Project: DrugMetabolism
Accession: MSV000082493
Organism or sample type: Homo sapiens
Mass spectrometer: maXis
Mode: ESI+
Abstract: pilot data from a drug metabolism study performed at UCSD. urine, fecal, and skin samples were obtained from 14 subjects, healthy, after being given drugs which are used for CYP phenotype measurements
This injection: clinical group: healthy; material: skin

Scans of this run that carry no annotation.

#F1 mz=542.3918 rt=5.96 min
strong (>30%): 81.026 115.107 173.151 185.133 214.155 231.195
medium (5-30%): 101.092 116.112 117.087 175.132 243.175 272.200 289.237 429.277

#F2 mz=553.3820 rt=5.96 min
strong (>30%): 553.381
medium (5-30%): 550.630 551.631
weak (<5%): 115.107 173.151 471.367 472.371 550.903 551.392

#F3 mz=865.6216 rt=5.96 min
strong (>30%): 865.620
weak (<5%): 861.671

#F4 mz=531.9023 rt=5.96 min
strong (>30%): 115.107 117.087 173.151 175.130
medium (5-30%): 99.075 115.073 118.093 174.144 233.174 291.214
weak (<5%): 101.091 349.258 449.387 529.280

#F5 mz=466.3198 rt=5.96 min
strong (>30%): 466.316
medium (5-30%): 464.402
weak (<5%): 89.053 124.078 132.951 152.113 155.096 188.099 197.114 219.097 324.109 385.005 423.142 464.239

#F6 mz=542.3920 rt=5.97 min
strong (>30%): 81.026 115.108 117.087 173.152 185.132 214.155
medium (5-30%): 174.154 175.131 231.195 233.176 243.176 272.197 289.237 429.279

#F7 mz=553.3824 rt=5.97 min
strong (>30%): 553.382
weak (<5%): 115.109 173.151 214.153 471.367 472.369 550.629 551.630

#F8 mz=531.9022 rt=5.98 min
strong (>30%): 115.108 117.087 173.152 175.131
medium (5-30%): 99.076 116.110 174.154 176.133 233.174 291.221 449.379
weak (<5%): 101.093 118.089 529.277

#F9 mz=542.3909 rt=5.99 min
strong (>30%): 81.026 115.108 117.087 173.152 185.133 214.155
medium (5-30%): 174.156 175.130 231.196 233.175 243.176 272.195 289.238 429.282

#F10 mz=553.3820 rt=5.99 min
strong (>30%): 553.382
weak (<5%): 81.026 115.109 173.151 185.133 214.156 471.367 472.370 550.628 551.634

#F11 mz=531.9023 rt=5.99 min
strong (>30%): 115.108 117.087 173.151 175.130
medium (5-30%): 99.077 101.091 108.084 115.072 118.091 174.156 176.134 233.175 291.216 449.385

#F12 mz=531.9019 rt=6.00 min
strong (>30%): 115.107 117.087 173.152 175.131
medium (5-30%): 99.076 101.088 115.071 116.110 118.092 176.137 231.195 233.175 291.217 449.383

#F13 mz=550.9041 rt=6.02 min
strong (>30%): 471.367
medium (5-30%): 115.106 117.088 173.149 185.129 214.151 231.192 272.197 273.187 298.345 337.103 472.368 548.446 550.904

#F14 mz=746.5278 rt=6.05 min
strong (>30%): 744.845
medium (5-30%): 117.088 157.119 175.129 186.122 215.142 233.174 244.163 273.184 291.209 302.210 505.333 621.416 743.511

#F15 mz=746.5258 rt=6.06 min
strong (>30%): 744.841
medium (5-30%): 99.078 117.087 175.131 186.119 215.141 233.172 244.164 273.188 331.226 389.258 447.295 563.377 621.429

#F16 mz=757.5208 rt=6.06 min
strong (>30%): 757.517
medium (5-30%): 755.604
weak (<5%): 175.133 291.212 337.123 338.106 407.291 445.228 447.306 679.458 737.488 751.225 755.038 755.541

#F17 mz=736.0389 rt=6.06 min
strong (>30%): 99.076 108.081 115.072 117.087 137.103 166.128 175.130 195.148 204.150 233.175 291.216 733.547
medium (5-30%): 496.329 583.396

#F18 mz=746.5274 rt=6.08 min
strong (>30%): 117.086 175.131 186.123 215.142 244.165 273.183 447.300 505.337 744.847
medium (5-30%): 233.173 302.207 389.255 621.422 679.467

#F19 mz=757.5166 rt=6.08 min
strong (>30%): 757.518
medium (5-30%): 755.036 755.545 755.597
weak (<5%): 101.087 175.132 233.176 309.226 337.103 445.229 447.286 621.429 680.464 755.503

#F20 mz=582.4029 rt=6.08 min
strong (>30%): 582.402
weak (<5%): 99.041 115.107 133.084 173.154 214.154 231.192 243.178 267.157 272.194 290.239 579.474 579.940 580.488

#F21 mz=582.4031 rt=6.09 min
strong (>30%): 582.403
weak (<5%): 81.028 115.109 117.088 173.152 185.135 214.153 243.175 272.197 337.107 543.382 579.659 580.418

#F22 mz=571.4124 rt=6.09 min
strong (>30%): 81.026 115.108 173.151 185.132 214.156
medium (5-30%): 117.088 175.131 231.195 243.177 347.277 369.264 429.283 487.324 493.399

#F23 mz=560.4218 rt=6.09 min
strong (>30%): 117.087 175.131 557.437 558.443
medium (5-30%): 101.090 108.083 115.073 115.108 118.089 173.151 233.173 291.217 349.260
weak (<5%): 135.099

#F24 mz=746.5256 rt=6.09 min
strong (>30%): 186.122 744.843
medium (5-30%): 117.087 175.131 215.144 244.165 273.187 302.208 389.249 505.336 563.383 742.998 743.497 743.529

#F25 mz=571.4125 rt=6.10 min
strong (>30%): 81.026 115.108 117.086 173.151 185.133 214.154 231.195
medium (5-30%): 101.092 175.131 233.175 243.176 272.197 429.285 485.344

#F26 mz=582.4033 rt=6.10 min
strong (>30%): 582.402
weak (<5%): 81.026 115.108 173.152 185.135 214.156 579.926

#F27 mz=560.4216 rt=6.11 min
strong (>30%): 115.107 117.088 173.152 175.131 233.173
medium (5-30%): 101.091 115.071 116.110 118.092 176.134 291.219 349.261 557.442
weak (<5%): 99.076

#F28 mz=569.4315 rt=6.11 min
strong (>30%): 81.026 115.108 117.087 173.151 185.132 214.154 231.195
medium (5-30%): 174.154 175.131 233.172 243.176 289.237 429.286 485.344

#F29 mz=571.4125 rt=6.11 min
strong (>30%): 81.026 115.108 117.087 173.152 185.132 214.154 231.194
medium (5-30%): 101.092 174.153 175.131 233.173 243.176 272.197 429.280

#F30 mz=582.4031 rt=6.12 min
strong (>30%): 582.403
weak (<5%): 115.108 173.151 214.153 243.176 579.927 580.430

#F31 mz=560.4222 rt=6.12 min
strong (>30%): 115.108 117.087 173.152 175.131
medium (5-30%): 99.076 101.093 115.069 118.091 174.153 176.133 231.192 233.174 291.216 349.255

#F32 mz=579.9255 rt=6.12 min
strong (>30%): 81.026 115.108 173.151 185.131 214.154 243.175 579.925
medium (5-30%): 117.084 175.132 231.194 272.195 301.214 429.287 571.420

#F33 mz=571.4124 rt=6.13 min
strong (>30%): 81.026 115.107 117.087 173.152 185.133 214.154 231.194
medium (5-30%): 174.154 175.130 233.174 243.176 272.197 289.237 429.282

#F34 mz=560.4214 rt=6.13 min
strong (>30%): 115.107 117.087 173.152 175.131
medium (5-30%): 99.076 101.092 115.070 118.090 174.152 176.133 233.174 291.217
weak (<5%): 234.179 349.258

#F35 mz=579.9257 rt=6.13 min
strong (>30%): 115.109 173.151 185.134 214.154 243.177 579.928
medium (5-30%): 81.026 101.090 117.086 231.193 272.198 272.697 571.415 571.910

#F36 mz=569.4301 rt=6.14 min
strong (>30%): 81.026 115.108 173.152 185.132 214.154 231.196
medium (5-30%): 101.092 117.087 174.157 175.130 233.173 243.175 289.235 311.219

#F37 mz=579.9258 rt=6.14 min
strong (>30%): 115.108 117.087 173.151 185.133 214.154 243.175 272.195 579.923
medium (5-30%): 81.026 231.197 301.220 301.719 560.501 571.414

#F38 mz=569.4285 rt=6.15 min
strong (>30%): 81.026 115.108 173.152 185.133 214.154
medium (5-30%): 117.088 175.130 231.194 233.176 243.175 272.198 289.236 371.241 487.322

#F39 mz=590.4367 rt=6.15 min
strong (>30%): 115.109 117.087 173.151 175.131 233.175 310.311 588.383 588.885
medium (5-30%): 291.218 327.342 515.386 566.651 587.416 587.546

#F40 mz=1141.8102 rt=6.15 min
strong (>30%): 1141.812
weak (<5%): 87.039 173.147 290.155 290.241 293.229 349.748 582.401 674.296 795.477 1003.618 1137.851 1138.893 1139.880

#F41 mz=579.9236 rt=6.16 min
strong (>30%): 81.026 115.108 173.154 185.134 214.154 243.173 272.197 579.929
medium (5-30%): 117.090 174.154 175.135 231.197 330.239 571.410

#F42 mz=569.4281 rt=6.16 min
strong (>30%): 81.025 115.109 173.152 185.133 214.155 231.195
medium (5-30%): 117.086 174.155 175.132 233.173 243.176 272.197 369.259 429.282

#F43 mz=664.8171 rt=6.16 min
strong (>30%): 87.039 108.082 115.071 117.087 175.132 582.408 661.359 661.448 661.954 662.357 662.458
medium (5-30%): 99.074 137.103 204.155

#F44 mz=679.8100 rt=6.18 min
strong (>30%): 337.105 365.137
medium (5-30%): 338.106 366.140 367.149 380.248 603.445
weak (<5%): 157.121 267.177 438.294 554.372 604.442 677.453 677.496

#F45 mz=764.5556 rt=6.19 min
strong (>30%): 108.080 117.087 175.131 233.172
medium (5-30%): 87.042 137.101 166.126 195.146 204.148 224.172 262.195 291.217 291.720 761.567

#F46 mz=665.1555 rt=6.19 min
strong (>30%): 108.081 117.087 175.133 233.174
medium (5-30%): 87.040 101.092 115.067 137.104 607.394 661.453 661.941 662.448 662.963 663.451

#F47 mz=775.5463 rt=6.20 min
strong (>30%): 99.076 117.088 175.131 186.122 214.139 215.144 244.164 273.189 302.208 331.231 389.267 447.292 621.421 692.502

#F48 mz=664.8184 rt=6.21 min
strong (>30%): 101.090 108.082 117.086 137.103 175.132 233.175
medium (5-30%): 115.073 157.119 166.126 195.147 291.218 661.449 662.359 662.472

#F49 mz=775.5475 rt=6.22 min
strong (>30%): 101.092 117.086 175.132 186.123 206.142 215.144 244.165 273.187 302.209 302.706 331.231 389.250 447.295 772.017

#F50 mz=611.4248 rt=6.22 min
strong (>30%): 423.363 611.423
medium (5-30%): 424.368
weak (<5%): 81.025 115.107 116.113 151.145 175.149 214.156 259.207 285.217 295.145 425.375 609.509

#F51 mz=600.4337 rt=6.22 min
strong (>30%): 115.107 117.087 173.152 185.134 214.155 243.178
medium (5-30%): 81.025 174.161 231.192 233.203 301.221 347.280 371.235 597.454

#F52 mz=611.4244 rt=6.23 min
strong (>30%): 611.424
medium (5-30%): 423.361
weak (<5%): 115.108 117.088 173.156 185.135 214.152 221.129 231.195 405.366 424.368 608.951 609.449 609.508

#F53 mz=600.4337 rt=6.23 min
strong (>30%): 81.025 115.108 173.150 185.133 214.155 231.194 243.176
medium (5-30%): 101.091 117.088 174.154 175.132 233.172 272.197 301.217

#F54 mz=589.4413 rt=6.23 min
strong (>30%): 115.108 117.086 173.150 175.131 233.175
medium (5-30%): 87.040 99.078 101.092 115.073 118.090 157.120 176.138 291.217 589.442

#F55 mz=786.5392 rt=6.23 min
strong (>30%): 786.539
medium (5-30%): 783.544 783.877 784.205 784.553
weak (<5%): 186.123 215.142 360.250 365.151 447.291 691.502 737.513 782.616 784.078

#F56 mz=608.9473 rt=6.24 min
strong (>30%): 115.108 117.085 173.152 185.137 214.157 243.176 423.362
medium (5-30%): 81.028 231.194 308.245 313.198 337.103 424.372 608.951

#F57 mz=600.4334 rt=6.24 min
strong (>30%): 81.026 115.108 117.087 173.152 185.133 214.154 231.195 243.175
medium (5-30%): 175.131 233.174 272.196 289.238 429.283 485.349

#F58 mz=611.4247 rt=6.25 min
strong (>30%): 611.425
weak (<5%): 173.151 214.154 231.196 243.180 423.360 608.939 609.448

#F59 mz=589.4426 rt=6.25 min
strong (>30%): 115.108 117.087 173.152 175.131 233.173
medium (5-30%): 99.074 101.091 115.072 118.093 176.132 234.178 291.219 349.262 407.305

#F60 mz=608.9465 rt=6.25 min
strong (>30%): 115.109 173.150 214.152 243.176 608.944
medium (5-30%): 81.025 101.091 117.088 185.133 231.195 272.201 289.238 330.241 600.443

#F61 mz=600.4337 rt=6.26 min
strong (>30%): 81.025 115.108 117.088 173.151 185.133 214.154 231.194 243.175
medium (5-30%): 174.156 175.131 233.175 272.197 371.242 429.283

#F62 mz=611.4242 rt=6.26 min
strong (>30%): 611.424
weak (<5%): 81.026 115.108 173.151 185.132 214.152 231.196 243.174 608.948 609.449

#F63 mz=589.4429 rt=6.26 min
strong (>30%): 115.108 117.088 173.153 175.131
medium (5-30%): 99.076 101.092 115.072 116.114 174.157 176.134 233.175 291.215
weak (<5%): 108.081 349.259

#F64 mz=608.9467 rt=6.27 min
strong (>30%): 115.108 173.152 185.133 214.154 231.194 243.177 272.195 608.942
medium (5-30%): 116.110 117.086 272.699 487.324 600.430 600.941

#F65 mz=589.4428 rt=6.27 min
strong (>30%): 115.108 117.087 173.152 175.131
medium (5-30%): 99.076 101.092 115.072 116.110 118.090 174.153 176.134 233.174 291.217 349.259

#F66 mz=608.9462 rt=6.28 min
strong (>30%): 115.108 173.152 214.154 231.191 243.175 608.945
medium (5-30%): 81.027 117.085 185.134 233.173 272.196 429.288 600.430 600.944

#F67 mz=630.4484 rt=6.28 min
strong (>30%): 81.025 115.107 173.152 214.155 231.197 243.175
medium (5-30%): 175.133 185.134 233.173 272.199 272.699 290.239 600.456 627.483

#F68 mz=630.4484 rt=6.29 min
strong (>30%): 115.107 173.153 214.156 231.193 243.176 272.198
medium (5-30%): 101.090 117.086 185.135 234.173 330.742 601.443 627.479 628.478

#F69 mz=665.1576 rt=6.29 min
strong (>30%): 108.081 117.087 137.105 175.132 233.173 495.264 607.399 663.454
medium (5-30%): 87.039 99.076 115.070 157.121 166.125 551.327

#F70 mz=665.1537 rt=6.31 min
strong (>30%): 108.081 117.087 137.104 175.132 233.172 495.260 551.327 607.398 663.458
medium (5-30%): 166.125 291.213 439.199 552.329 608.393

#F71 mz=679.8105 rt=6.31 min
strong (>30%): 337.104 365.136 366.139
medium (5-30%): 117.087 157.098 186.122 206.137 215.144 247.832 267.176 305.874 338.106 447.297 525.354

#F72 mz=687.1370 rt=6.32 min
strong (>30%): 685.440 687.137
medium (5-30%): 117.087 175.131 233.175 684.508
weak (<5%): 108.082 115.073 157.098 267.176 429.289 438.286 679.451 683.463

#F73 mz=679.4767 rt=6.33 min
strong (>30%): 337.103 365.135
medium (5-30%): 175.131 186.125 244.168 267.176 273.187 338.105 366.143 380.247 380.746 409.267 438.289 467.306

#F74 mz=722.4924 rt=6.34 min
strong (>30%): 607.391 663.452 664.457
medium (5-30%): 117.088 175.132 233.173 439.205 495.264 551.329 552.332 608.396 665.457 685.441 686.446

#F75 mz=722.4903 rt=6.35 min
strong (>30%): 607.392 663.453 664.456
medium (5-30%): 108.083 117.087 175.130 383.140 439.205 495.266 551.329 552.331 608.395 665.461 685.437

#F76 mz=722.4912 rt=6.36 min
strong (>30%): 607.391 663.454 664.457
medium (5-30%): 117.086 175.132 439.202 495.265 496.269 551.328 552.332 608.396 665.460 685.436 686.445

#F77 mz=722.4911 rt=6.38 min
strong (>30%): 551.328 607.392 663.454 664.456
medium (5-30%): 439.203 495.265 552.332 608.395 665.459 685.433 686.436
weak (<5%): 117.087 383.140 496.271

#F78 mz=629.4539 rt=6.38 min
strong (>30%): 81.025 115.108 173.151 185.132 214.154 231.197
medium (5-30%): 117.083 175.132 233.171 243.174 289.238 411.364 429.278 487.321

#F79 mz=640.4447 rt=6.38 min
strong (>30%): 640.445
weak (<5%): 87.036 115.109 173.148 214.154 243.174 272.194 301.220 337.104 629.458 637.532 637.662 637.956 638.464

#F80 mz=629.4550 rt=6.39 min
strong (>30%): 81.026 115.108 117.088 173.151 185.132 214.155 231.195 243.177
medium (5-30%): 101.091 175.132 233.174 272.197 330.235 487.328

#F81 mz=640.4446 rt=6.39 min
strong (>30%): 640.445
weak (<5%): 81.026 115.109 117.088 173.151 185.132 214.158 217.103 231.195 243.180 272.199 637.538 637.974 638.469

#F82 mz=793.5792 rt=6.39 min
strong (>30%): 87.038 108.081 115.072 117.086 137.105 175.131 233.175 291.214 425.315
medium (5-30%): 101.091 157.120 166.125 262.192 367.268

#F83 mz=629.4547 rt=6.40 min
strong (>30%): 81.025 115.107 117.087 173.152 185.133 214.155 231.194 243.176 272.195
medium (5-30%): 174.154 175.130 233.174 371.240 429.280

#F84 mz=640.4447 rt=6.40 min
strong (>30%): 640.445
weak (<5%): 81.024 115.108 173.150 185.132 214.152 231.192 243.176 272.197 301.218 629.959 637.531 637.967 638.465

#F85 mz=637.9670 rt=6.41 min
strong (>30%): 115.108 173.152 214.155 243.174 272.196 637.969
medium (5-30%): 117.086 185.131 231.191 233.173 272.707 301.216 301.723 630.467

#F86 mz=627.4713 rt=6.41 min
strong (>30%): 81.025 115.107 173.152 185.132 214.154 231.194 243.175
medium (5-30%): 117.087 175.132 233.174 272.197 371.241 429.280 624.031

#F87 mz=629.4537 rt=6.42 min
strong (>30%): 81.025 115.108 117.087 173.152 185.133 214.154 231.194 243.176
medium (5-30%): 101.091 174.154 175.130 233.174 272.197 301.218

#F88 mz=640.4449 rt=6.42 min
strong (>30%): 640.445
weak (<5%): 115.108 173.150 175.131 185.132 214.154 231.196 243.176 272.197 272.703 301.221 637.967 638.468

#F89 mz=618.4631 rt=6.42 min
strong (>30%): 115.108 117.087 173.152 175.131 233.174 540.005
medium (5-30%): 101.090 174.147 176.134 234.178 291.215 393.970 477.991 558.016

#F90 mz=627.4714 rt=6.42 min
strong (>30%): 81.026 115.108 117.087 173.151 185.132 214.154 231.193 243.174
medium (5-30%): 175.130 233.174 272.198 371.240 429.281 624.035

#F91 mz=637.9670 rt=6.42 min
strong (>30%): 115.108 173.152 185.133 214.155 272.197 637.966
medium (5-30%): 81.025 175.130 231.195 243.177 301.220 359.272 629.954 635.515
